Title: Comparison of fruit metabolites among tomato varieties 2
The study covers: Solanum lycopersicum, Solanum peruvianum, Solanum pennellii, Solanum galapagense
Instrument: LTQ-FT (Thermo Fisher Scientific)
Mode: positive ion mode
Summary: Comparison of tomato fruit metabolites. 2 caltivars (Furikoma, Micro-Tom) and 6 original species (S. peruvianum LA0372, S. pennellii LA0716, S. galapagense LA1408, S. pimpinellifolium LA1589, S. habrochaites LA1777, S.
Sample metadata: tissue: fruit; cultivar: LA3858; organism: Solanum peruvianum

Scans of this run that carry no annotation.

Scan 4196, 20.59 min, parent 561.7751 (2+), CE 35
435.211 4
400.440 13
399.399 100
398.460 29
381.451 7
273.266 9
256.285 9
255.159 25

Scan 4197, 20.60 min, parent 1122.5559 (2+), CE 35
1104.465 20
1062.369 100
990.367 6
972.389 3
930.408 12
900.377 3
666.354 3
648.317 3
606.442 12
504.329 4
444.290 25
426.301 5

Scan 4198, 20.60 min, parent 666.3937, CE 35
648.376 10
606.315 100
577.238 3

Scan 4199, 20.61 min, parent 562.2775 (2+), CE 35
544.319 7
533.315 4
486.516 3
436.317 4
435.508 6
400.971 3
400.369 17
399.419 100
398.592 27
381.540 14
274.451 7
273.492 11
256.273 17
255.192 15

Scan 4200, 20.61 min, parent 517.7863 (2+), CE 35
690.144 22
524.734 18
462.382 17
458.268 100
457.073 15
440.425 18
396.391 16
389.401 17
356.174 12
354.935 33
337.359 19
328.241 17
283.289 13
273.363 14

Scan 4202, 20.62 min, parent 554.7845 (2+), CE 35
830.397 16
691.468 44
677.895 40
537.270 45
536.401 40
505.492 49
498.604 31
489.481 18
488.852 21
484.017 23
479.284 33
392.414 100
388.130 18
373.104 25

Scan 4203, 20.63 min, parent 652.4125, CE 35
634.303 8
592.387 100
574.412 11
545.357 7

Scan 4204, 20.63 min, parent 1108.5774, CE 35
1090.515 9
1048.443 100
1030.399 9
1001.410 3

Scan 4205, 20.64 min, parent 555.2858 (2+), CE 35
538.237 16
537.162 21
534.224 15
527.302 11
505.938 12
435.092 9
410.229 11
406.364 26
394.387 100
393.601 21
385.908 16
383.299 9
241.210 8
176.518 11

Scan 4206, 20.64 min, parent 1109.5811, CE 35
1091.453 8
1049.376 100
1031.485 8

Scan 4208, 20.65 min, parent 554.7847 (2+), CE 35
747.364 22
690.455 28
531.624 25
505.354 35
497.186 41
490.523 29
487.924 24
484.967 26
466.950 28
461.058 18
422.164 29
393.489 53
392.254 100
347.446 26

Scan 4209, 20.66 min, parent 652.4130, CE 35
634.379 7
592.341 100
574.387 10
545.300 6

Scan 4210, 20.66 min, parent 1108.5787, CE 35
1090.576 8
1048.428 100
1030.411 8

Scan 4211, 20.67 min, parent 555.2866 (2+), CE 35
746.870 4
692.253 5
534.953 5
519.737 12
495.225 5
491.088 7
490.263 6
461.815 8
422.968 17
400.266 6
395.043 9
394.422 100
376.367 11
293.379 3

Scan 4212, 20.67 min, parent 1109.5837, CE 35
1091.464 8
1049.387 100
1031.472 8

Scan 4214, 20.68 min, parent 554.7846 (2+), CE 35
725.572 50
702.454 28
692.593 20
691.189 85
685.618 23
682.976 30
679.442 34
575.892 41
548.495 30
545.031 54
526.437 100
473.328 23
423.077 33
392.216 63

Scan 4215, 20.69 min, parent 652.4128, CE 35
634.423 8
592.367 100
574.516 10
545.402 6

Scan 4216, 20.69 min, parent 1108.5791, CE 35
1090.515 9
1048.425 100
1030.496 10

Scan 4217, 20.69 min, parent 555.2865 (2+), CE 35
740.343 6
669.524 4
547.056 6
538.305 14
537.301 8
526.600 5
483.976 6
461.282 8
457.542 5
394.495 100
392.244 7
387.152 4
376.335 4
182.205 4

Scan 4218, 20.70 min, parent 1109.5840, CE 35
1091.417 12
1049.569 100
1048.937 38
1031.521 12
1002.352 4

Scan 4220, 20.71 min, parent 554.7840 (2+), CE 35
691.100 92
677.799 50
663.336 48
637.560 54
542.738 52
539.919 100
538.434 60
537.740 60
525.233 56
479.495 82
427.722 71
423.088 88
405.332 46
383.045 75

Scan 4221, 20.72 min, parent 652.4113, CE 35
634.336 8
592.394 100
574.466 11
545.258 5

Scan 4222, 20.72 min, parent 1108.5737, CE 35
1090.507 9
1048.419 100
1030.516 10

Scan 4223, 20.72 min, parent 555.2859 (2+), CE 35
748.311 9
692.445 13
545.941 9
543.049 9
540.856 12
538.285 33
537.529 11
528.183 8
525.801 21
482.364 18
423.047 32
394.362 100
376.387 20
362.453 7

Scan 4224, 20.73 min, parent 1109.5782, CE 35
1091.387 11
1049.516 100
1048.883 24
1031.590 9
1002.248 4

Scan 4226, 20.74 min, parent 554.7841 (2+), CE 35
702.262 28
691.117 100
682.234 31
632.984 30
576.518 26
540.017 31
538.351 47
536.428 36
491.339 37
472.272 25
460.813 26
458.147 32
428.476 24
408.816 23

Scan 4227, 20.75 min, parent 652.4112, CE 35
634.362 10
592.395 100
574.371 11
545.346 6

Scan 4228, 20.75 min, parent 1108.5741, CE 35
1090.492 9
1048.431 100
1030.411 10

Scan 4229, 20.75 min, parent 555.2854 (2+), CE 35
694.573 45
692.416 41
543.832 54
543.097 26
538.421 94
537.557 100
533.398 33
504.608 30
493.753 46
491.096 21
479.525 29
394.544 47
376.264 22
255.236 23

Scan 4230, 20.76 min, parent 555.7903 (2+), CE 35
543.706 22
538.317 45
537.101 28
512.482 15
491.263 21
469.689 25
394.393 100
393.318 25
392.426 29
376.556 18
336.201 24
303.191 21
255.097 16
230.579 17

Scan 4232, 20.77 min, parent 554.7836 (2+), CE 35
691.458 52
632.943 21
542.523 63
536.184 100
535.115 25
534.278 21
528.379 39
518.899 22
499.383 29
488.245 24
482.470 25
457.607 48
456.234 23
452.003 37

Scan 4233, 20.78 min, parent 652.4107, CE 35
634.389 8
592.367 100
574.430 11
545.264 7

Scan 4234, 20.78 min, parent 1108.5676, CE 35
1090.413 9
1048.480 100
1030.544 9
1001.322 3

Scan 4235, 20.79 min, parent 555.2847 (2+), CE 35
683.291 29
677.993 27
548.962 28
543.802 34
538.355 98
537.470 63
536.728 100
535.016 38
506.050 59
496.483 33
483.202 28
457.711 39
423.246 54
394.267 58

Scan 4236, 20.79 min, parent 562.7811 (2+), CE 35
550.348 27
549.107 44
544.245 51
534.512 27
533.559 100
498.322 40
475.385 29
433.274 21
432.456 35
400.416 29
399.723 23
382.293 21
274.242 26
256.316 23

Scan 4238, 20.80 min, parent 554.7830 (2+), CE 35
702.304 44
691.452 100
640.190 26
632.814 49
576.091 37
548.073 48
546.171 27
542.549 47
538.171 43
537.209 57
536.217 89
528.802 50
518.022 43
461.243 49

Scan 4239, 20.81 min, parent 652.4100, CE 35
634.397 8
592.380 100
574.464 10
545.229 6

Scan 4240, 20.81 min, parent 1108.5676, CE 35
1090.407 9
1048.465 100
1030.492 9

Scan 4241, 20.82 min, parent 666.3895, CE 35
648.345 7
606.321 100
577.247 4

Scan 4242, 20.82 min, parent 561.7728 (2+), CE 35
552.216 21
549.749 21
543.244 49
533.386 100
483.519 17
475.250 26
474.370 81
447.444 18
431.928 98
399.383 86
381.979 17
286.033 23
273.327 56
255.333 95

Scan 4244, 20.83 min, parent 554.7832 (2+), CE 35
750.154 31
748.383 44
691.573 32
678.245 35
639.520 37
548.421 85
542.947 100
538.311 72
537.294 43
536.139 79
518.099 45
505.375 38
457.603 47
392.218 34

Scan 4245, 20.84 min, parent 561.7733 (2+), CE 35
856.505 24
768.621 20
767.294 32
553.552 22
543.281 67
533.352 81
522.605 22
480.346 21
474.765 42
432.119 52
400.339 58
399.370 100
273.343 28
255.258 66

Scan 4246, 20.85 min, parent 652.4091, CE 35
634.370 10
592.408 100
574.421 12
545.400 6

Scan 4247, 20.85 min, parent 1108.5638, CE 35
1090.459 9
1048.462 100
1030.453 9

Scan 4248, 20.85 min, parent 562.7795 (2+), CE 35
1078.241 15
553.498 14
550.081 14
549.062 35
544.409 54
533.616 100
531.604 16
498.696 11
475.023 26
432.134 31
400.843 12
400.166 15
382.235 21
364.115 24

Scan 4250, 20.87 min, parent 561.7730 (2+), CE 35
673.676 19
544.294 60
533.461 73
529.190 26
511.947 22
504.895 25
497.123 18
474.244 25
400.379 18
399.448 100
398.448 20
381.286 22
273.314 32
255.288 60

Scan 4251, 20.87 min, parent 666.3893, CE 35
648.424 5
606.330 100
577.246 3

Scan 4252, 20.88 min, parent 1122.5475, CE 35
1104.430 17
1062.481 100
990.377 6
972.534 3
930.390 8
606.302 12
504.326 7
444.322 31
426.361 5

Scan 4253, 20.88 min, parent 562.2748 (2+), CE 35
799.407 35
552.872 56
544.360 92
533.407 100
531.138 31
516.228 30
502.319 29
496.281 43
474.478 48
399.383 54
398.495 45
391.125 31
273.346 28
255.021 25

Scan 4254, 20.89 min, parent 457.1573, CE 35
440.031 58
439.000 55
414.339 17
393.980 26
388.000 94
367.403 14
347.118 46
324.786 100
309.246 20
295.007 57
255.289 96
207.204 14
199.073 22
161.091 95

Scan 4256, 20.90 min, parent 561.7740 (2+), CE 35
1105.269 25
710.956 37
544.183 100
543.132 83
534.268 33
523.980 31
498.782 29
400.378 71
399.313 70
398.169 50
308.243 29
273.250 24
255.213 65
253.415 24

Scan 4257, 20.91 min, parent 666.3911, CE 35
648.414 6
606.360 100
577.230 4

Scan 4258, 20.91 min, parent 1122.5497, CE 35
1104.486 15
1062.343 100
990.539 5
930.436 7
666.294 5
606.394 12
504.398 5
444.413 24
426.385 5

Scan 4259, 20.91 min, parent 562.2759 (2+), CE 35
544.668 60
533.300 68
531.785 43
513.076 45
504.349 50
474.965 48
422.179 55
378.478 39
364.329 48
312.244 49
307.983 100
273.407 44
260.232 43
256.481 40

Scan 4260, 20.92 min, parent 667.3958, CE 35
649.310 7
607.306 100
578.210 3

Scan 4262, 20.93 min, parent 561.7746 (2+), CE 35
544.488 100
543.379 21
531.767 40
502.316 53
496.864 26
462.472 16
400.349 21
399.488 73
398.245 54
273.129 24
257.230 22
255.149 46
253.181 22
225.374 21

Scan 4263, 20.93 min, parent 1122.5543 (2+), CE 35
1104.517 16
1062.433 100
990.427 6
930.460 11
666.353 4
606.320 13
504.407 6
486.373 4
444.367 25
426.378 5

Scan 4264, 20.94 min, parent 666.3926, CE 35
648.348 7
606.341 100
577.235 4

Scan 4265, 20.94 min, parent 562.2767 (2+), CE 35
544.947 11
544.301 100
533.368 18
520.278 8
519.114 15
502.525 28
479.251 24
477.213 10
432.477 25
400.157 18
398.597 13
364.181 10
255.407 28
185.042 8

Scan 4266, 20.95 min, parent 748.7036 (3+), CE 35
1048.209 37
730.839 100
702.590 62
654.418 75
588.060 66
586.604 84
568.655 69
538.384 78
531.256 82
520.279 30
439.212 38
293.151 34
280.358 47
228.222 40

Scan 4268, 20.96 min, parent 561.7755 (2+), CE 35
589.820 20
544.441 35
533.156 46
531.422 37
519.500 48
501.347 33
441.491 46
436.341 25
435.238 21
400.331 42
399.431 100
398.423 20
381.231 28
317.418 22

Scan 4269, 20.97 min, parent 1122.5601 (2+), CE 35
1104.425 21
1062.407 100
990.420 8
972.454 4
930.338 8
666.333 3
606.315 11
504.297 6
486.215 3
444.372 28
426.281 5

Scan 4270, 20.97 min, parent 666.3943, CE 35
648.359 5
606.283 100
577.206 4

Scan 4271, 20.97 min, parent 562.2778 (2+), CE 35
856.562 11
799.495 13
544.355 100
541.280 30
533.436 42
526.250 16
519.077 16
502.233 21
475.696 22
432.276 33
400.284 24
399.550 40
386.579 12
382.344 42

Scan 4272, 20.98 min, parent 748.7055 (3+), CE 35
731.653 56
730.357 100
713.592 33
680.439 11
647.075 24
589.168 12
588.480 18
587.181 15
566.107 17
550.037 16
510.081 13
502.629 20
385.070 11
377.199 12

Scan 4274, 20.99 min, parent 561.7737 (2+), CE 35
544.413 60
543.381 81
533.230 36
517.418 31
495.677 100
474.964 44
471.382 56
456.902 34
400.460 34
399.268 90
381.339 69
317.357 59
274.130 50
272.539 34

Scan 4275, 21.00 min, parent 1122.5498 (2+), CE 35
1104.453 17
1062.420 100
1044.466 3
990.330 7
972.360 4
930.473 9
606.369 15
504.339 7
444.278 27
426.403 4

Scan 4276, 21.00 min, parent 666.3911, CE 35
648.308 6
606.323 100
577.183 4

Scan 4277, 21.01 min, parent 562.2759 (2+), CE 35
679.001 13
612.573 14
545.211 17
544.357 100
516.328 31
496.256 30
480.910 28
445.091 13
422.805 27
401.393 13
399.220 47
354.353 15
285.563 13
255.451 20

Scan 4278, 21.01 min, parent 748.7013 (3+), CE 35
916.112 34
896.223 14
795.721 23
731.349 31
730.382 100
726.554 18
721.888 13
706.449 22
658.598 20
627.305 27
599.965 14
586.303 26
568.167 18
424.192 13

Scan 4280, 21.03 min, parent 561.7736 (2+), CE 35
701.789 50
647.888 100
552.358 38
543.349 40
533.258 92
511.929 62
477.323 42
474.375 73
435.364 38
399.603 67
382.314 38
380.805 49
273.221 97
255.234 79

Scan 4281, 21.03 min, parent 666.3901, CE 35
648.298 6
606.342 100
577.231 4

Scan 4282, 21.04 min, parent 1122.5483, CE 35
1104.416 17
1062.348 100
990.433 5
930.471 11
900.444 4
666.401 4
606.300 13
504.354 7
486.264 4
444.337 32
426.372 4

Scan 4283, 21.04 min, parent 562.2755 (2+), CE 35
849.371 63
589.361 42
544.454 65
533.576 53
502.593 35
496.927 82
486.876 51
474.721 100
434.732 46
432.352 42
400.432 74
399.594 72
389.599 59
228.249 43

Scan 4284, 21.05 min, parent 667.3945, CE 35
649.459 8
607.331 100
606.414 10
578.303 4

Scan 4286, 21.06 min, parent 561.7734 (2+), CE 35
690.738 59
552.858 24
550.326 31
544.489 48
543.182 31
533.239 49
525.180 37
495.303 30
474.354 100
459.343 29
400.172 29
399.412 39
381.149 52
273.158 40

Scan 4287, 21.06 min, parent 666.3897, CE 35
648.437 6
606.318 100
577.217 4

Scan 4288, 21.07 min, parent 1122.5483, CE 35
1104.479 18
1062.364 100
990.279 7
972.419 3
930.433 11
900.376 3
606.352 12
504.292 7
444.332 29
426.395 4

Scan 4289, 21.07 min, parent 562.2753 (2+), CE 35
856.577 69
553.883 49
552.955 93
544.937 47
544.200 100
533.355 85
515.326 37
483.313 33
474.913 46
432.233 32
400.542 90
399.482 98
387.115 35
329.298 31

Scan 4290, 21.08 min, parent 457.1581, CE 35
440.161 62
439.027 100
413.029 30
398.299 66
397.101 17
387.765 42
325.027 69
315.353 17
295.127 28
291.201 19
289.131 18
258.752 83
247.863 33
216.008 19

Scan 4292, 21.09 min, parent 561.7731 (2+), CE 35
550.051 44
543.335 100
533.395 48
515.412 39
512.304 30
477.600 27
474.584 46
465.353 23
432.244 24
399.464 75
381.196 25
380.463 54
363.153 24
241.363 23

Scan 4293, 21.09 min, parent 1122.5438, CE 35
1104.417 17
1062.447 100
990.282 7
972.468 4
930.455 10
666.394 3
606.423 11
504.349 5
444.322 25
426.338 5

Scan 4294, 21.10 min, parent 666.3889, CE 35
648.369 8
606.303 100
577.269 4
273.288 3

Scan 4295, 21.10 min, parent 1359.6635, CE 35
1021.501 100

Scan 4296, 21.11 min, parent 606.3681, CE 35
588.274 23
545.402 5
444.433 11
435.199 14
426.355 9
408.246 4
395.266 17
273.290 33
255.159 100

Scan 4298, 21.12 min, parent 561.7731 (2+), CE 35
543.278 100
533.409 74
524.133 47
518.506 23
497.556 20
474.528 46
400.417 23
399.427 82
398.408 27
381.548 20
380.153 22
365.372 20
363.259 23
255.066 19

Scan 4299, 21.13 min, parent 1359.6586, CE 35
1299.205 83
1278.507 33
1075.222 100
1004.384 34
857.617 43

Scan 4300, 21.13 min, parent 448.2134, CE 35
430.278 4
373.237 15
319.219 100
302.140 34
173.057 11
162.057 6
145.160 4

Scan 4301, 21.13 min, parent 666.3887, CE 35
648.380 6
606.347 100
577.183 4

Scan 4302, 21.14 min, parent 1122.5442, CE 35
1104.403 19
1062.359 100
990.588 4
989.962 3
972.420 3
930.449 10
606.449 12
504.424 5
444.367 27
426.368 3

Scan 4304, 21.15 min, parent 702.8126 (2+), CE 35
891.590 38
820.375 42
767.393 46
751.261 31
684.412 100
666.087 33
653.651 29
640.718 33
579.835 32
540.115 76
531.164 38
522.459 39
505.034 30
484.250 42
